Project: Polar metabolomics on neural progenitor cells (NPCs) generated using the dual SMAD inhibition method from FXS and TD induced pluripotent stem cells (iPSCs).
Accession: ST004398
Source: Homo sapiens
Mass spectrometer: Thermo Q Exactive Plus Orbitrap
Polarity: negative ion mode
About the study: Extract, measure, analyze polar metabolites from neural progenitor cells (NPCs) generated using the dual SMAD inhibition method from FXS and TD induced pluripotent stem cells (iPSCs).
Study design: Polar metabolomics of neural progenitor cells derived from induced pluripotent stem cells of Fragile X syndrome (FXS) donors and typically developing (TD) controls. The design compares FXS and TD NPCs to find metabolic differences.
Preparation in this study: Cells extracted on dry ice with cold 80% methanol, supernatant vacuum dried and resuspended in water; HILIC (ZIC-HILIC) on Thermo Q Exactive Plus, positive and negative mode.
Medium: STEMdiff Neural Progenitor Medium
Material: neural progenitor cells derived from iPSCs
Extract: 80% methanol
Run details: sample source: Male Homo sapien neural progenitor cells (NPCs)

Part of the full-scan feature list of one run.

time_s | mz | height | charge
87 | 161.082 | 1.0e6 | -
87 | 120.019 | 9.6e5 | -
87 | 117.020 | 9.3e5 | -
87 | 196.062 | 6.6e5 | -
87 | 193.072 | 5.9e5 | -
87 | 155.035 | 5.8e5 | -
87 | 109.003 | 5.4e5 | -
87 | 176.057 | 5.2e5 | -
87 | 148.062 | 4.8e5 | -
87 | 143.035 | 4.4e5 | -
87 | 182.046 | 4.1e5 | -
87 | 172.051 | 4.0e5 | -
87 | 118.003 | 3.8e5 | -
87 | 132.029 | 3.6e5 | -
87 | 119.035 | 3.5e5 | -
87 | 223.073 | 3.4e5 | -
87 | 72.992 | 3.3e5 | -
87 | 106.036 | 3.0e5 | -
87 | 197.083 | 3.0e5 | -
87 | 106.043 | 2.9e5 | -
87 | 160.070 | 2.8e5 | -
87 | 182.056 | 2.8e5 | -
87 | 139.014 | 2.8e5 | -
87 | 174.041 | 2.8e5 | -
87 | 149.071 | 2.7e5 | -
87 | 180.041 | 2.6e5 | -
87 | 190.061 | 2.5e5 | -
87 | 168.077 | 2.5e5 | -
87 | 187.081 | 2.3e5 | -
87 | 108.044 | 2.3e5 | -
87 | 204.052 | 2.2e5 | -
87 | 215.057 | 2.2e5 | -
87 | 186.041 | 2.1e5 | -
87 | 221.068 | 2.1e5 | -
87 | 206.068 | 2.1e5 | -
87 | 179.093 | 2.1e5 | -
87 | 197.057 | 2.0e5 | -
87 | 181.051 | 2.0e5 | -
87 | 175.025 | 2.0e5 | -
87 | 134.059 | 2.0e5 | -
87 | 216.052 | 2.0e5 | -
87 | 231.088 | 2.0e5 | -
87 | 72.008 | 1.9e5 | -
87 | 207.052 | 1.9e5 | -
87 | 253.121 | 1.9e5 | -
87 | 239.069 | 1.9e5 | -
87 | 160.087 | 1.9e5 | -
87 | 220.084 | 1.9e5 | -
87 | 209.067 | 1.8e5 | -
87 | 174.030 | 1.8e5 | -
87 | 238.084 | 1.7e5 | -
87 | 195.052 | 1.7e5 | -
87 | 221.104 | 1.7e5 | -
87 | 124.039 | 1.7e5 | -
87 | 163.050 | 1.7e5 | -
87 | 206.057 | 1.6e5 | -
87 | 236.078 | 1.6e5 | -
87 | 190.081 | 1.6e5 | -
87 | 153.041 | 1.6e5 | -
87 | 195.067 | 1.5e5 | -
87 | 245.115 | 1.5e5 | -
87 | 205.109 | 1.5e5 | -
87 | 147.075 | 1.5e5 | -
87 | 238.073 | 1.4e5 | -
87 | 250.085 | 1.4e5 | -
87 | 163.025 | 1.4e5 | -
87 | 233.104 | 1.4e5 | -
87 | 171.030 | 1.3e5 | -
87 | 186.066 | 1.3e5 | -
87 | 308.127 | 1.3e5 | -
90 | 96.968 | 1.6e5 | -
90 | 138.019 | 1.3e5 | -
91 | 122.966 | 1.4e5 | -
97 | 115.002 | 1.6e5 | -
100 | 162.959 | 2.1e5 | -
101 | 124.047 | 1.6e5 | -
103 | 182.963 | 1.3e5 | -
104 | 132.029 | 2.1e5 | -
104 | 170.996 | 1.5e5 | -
104 | 130.086 | 1.5e5 | -
106 | 101.034 | 1.3e5 | -
107 | 117.019 | 8.1e5 | -
107 | 146.054 | 6.3e5 | -
107 | 155.035 | 5.1e5 | -
107 | 76.987 | 4.5e5 | -
107 | 182.046 | 4.3e5 | -
107 | 148.062 | 4.2e5 | -
107 | 118.003 | 3.5e5 | -
107 | 172.070 | 3.4e5 | -
107 | 215.093 | 3.2e5 | -
107 | 115.029 | 3.1e5 | -
107 | 135.038 | 3.1e5 | -
107 | 126.018 | 2.9e5 | -
107 | 212.057 | 2.8e5 | -
107 | 190.061 | 2.8e5 | -
107 | 144.019 | 2.7e5 | -
107 | 119.043 | 2.4e5 | -
107 | 192.077 | 2.4e5 | -
107 | 137.054 | 2.4e5 | -
107 | 121.003 | 2.2e5 | -
107 | 220.084 | 2.1e5 | -
107 | 174.041 | 2.1e5 | -
107 | 214.109 | 2.1e5 | -
107 | 152.082 | 2.1e5 | -
107 | 124.058 | 2.0e5 | -
107 | 107.060 | 2.0e5 | -
107 | 197.057 | 2.0e5 | -
107 | 195.067 | 1.9e5 | -
107 | 123.038 | 1.9e5 | -
107 | 239.068 | 1.9e5 | -
107 | 174.030 | 1.9e5 | -
107 | 206.068 | 1.9e5 | -
107 | 221.068 | 1.8e5 | -
107 | 168.077 | 1.8e5 | -
107 | 175.098 | 1.8e5 | -
107 | 108.027 | 1.7e5 | -
107 | 134.059 | 1.7e5 | -
107 | 170.071 | 1.7e5 | -
107 | 73.028 | 1.7e5 | -
107 | 276.101 | 1.6e5 | -
107 | 141.020 | 1.6e5 | -
107 | 175.025 | 1.6e5 | -
107 | 176.093 | 1.6e5 | -
107 | 166.025 | 1.6e5 | -
107 | 219.052 | 1.6e5 | -
107 | 188.046 | 1.5e5 | -
107 | 174.086 | 1.5e5 | -
107 | 103.029 | 1.5e5 | -
107 | 181.072 | 1.5e5 | -
107 | 265.121 | 1.5e5 | -
107 | 217.109 | 1.5e5 | -
107 | 199.081 | 1.4e5 | -
107 | 215.105 | 1.4e5 | -
107 | 195.052 | 1.4e5 | -
107 | 205.109 | 1.3e5 | -
107 | 110.071 | 1.3e5 | -
107 | 112.998 | 1.3e5 | -
107 | 163.025 | 1.3e5 | -
107 | 145.015 | 1.3e5 | -
107 | 147.075 | 1.3e5 | -
107 | 209.067 | 1.3e5 | -
107 | 103.998 | 1.3e5 | -
107 | 178.081 | 1.2e5 | -
109 | 771.519 | 3.5e5 | 1
109 | 799.550 | 1.9e5 | -
110 | 747.520 | 8.6e5 | 1
110 | 745.504 | 5.2e5 | 1
110 | 810.530 | 1.9e5 | -
112 | 788.546 | 1.2e6 | 1
112 | 885.551 | 1.1e6 | 1
112 | 887.566 | 1.1e6 | 1
112 | 861.551 | 1.0e6 | 1
112 | 812.546 | 3.4e5 | 1
112 | 883.536 | 2.9e5 | 1
112 | 859.536 | 2.6e5 | 1
112 | 814.562 | 2.5e5 | -
112 | 784.515 | 2.1e5 | -
112 | 833.520 | 1.6e5 | -
112 | 265.148 | 1.1e6 | 1
112 | 485.283 | 6.4e5 | 1
112 | 379.753 | 1.8e5 | 2
113 | 392.761 | 8.3e5 | 2
113 | 760.514 | 5.1e5 | 1
113 | 393.769 | 5.0e5 | 2
113 | 758.499 | 1.8e5 | -
113 | 405.769 | 1.3e5 | 2
113 | 429.374 | 4.7e5 | 1
114 | 740.525 | 6.7e5 | 1
114 | 714.509 | 6.0e5 | 1
114 | 750.546 | 3.9e5 | -
114 | 724.530 | 3.7e5 | -
114 | 766.541 | 3.1e5 | -
114 | 722.514 | 2.2e5 | -
114 | 473.283 | 1.6e5 | -
114 | 406.777 | 1.5e5 | 2
115 | 281.249 | 8.9e5 | -
115 | 536.505 | 1.9e5 | 1
117 | 743.544 | 1.0e6 | -
117 | 117.020 | 6.0e5 | -
117 | 115.014 | 5.1e5 | -
117 | 179.057 | 5.0e5 | -
117 | 447.135 | 4.2e5 | 1
117 | 698.514 | 3.1e5 | -
117 | 269.131 | 3.0e5 | 1
117 | 388.156 | 2.9e5 | 1
117 | 253.217 | 2.9e5 | -
117 | 751.549 | 2.4e5 | -
117 | 132.029 | 2.3e5 | -
117 | 167.057 | 2.1e5 | -
117 | 164.057 | 2.0e5 | -
117 | 194.056 | 1.8e5 | -
117 | 282.252 | 1.8e5 | -
117 | 139.014 | 1.8e5 | -
117 | 297.244 | 1.8e5 | 1
117 | 121.003 | 1.7e5 | -
117 | 269.212 | 1.7e5 | -
117 | 101.982 | 1.6e5 | -
117 | 186.041 | 1.6e5 | -
117 | 768.557 | 1.6e5 | -
117 | 181.072 | 1.5e5 | -
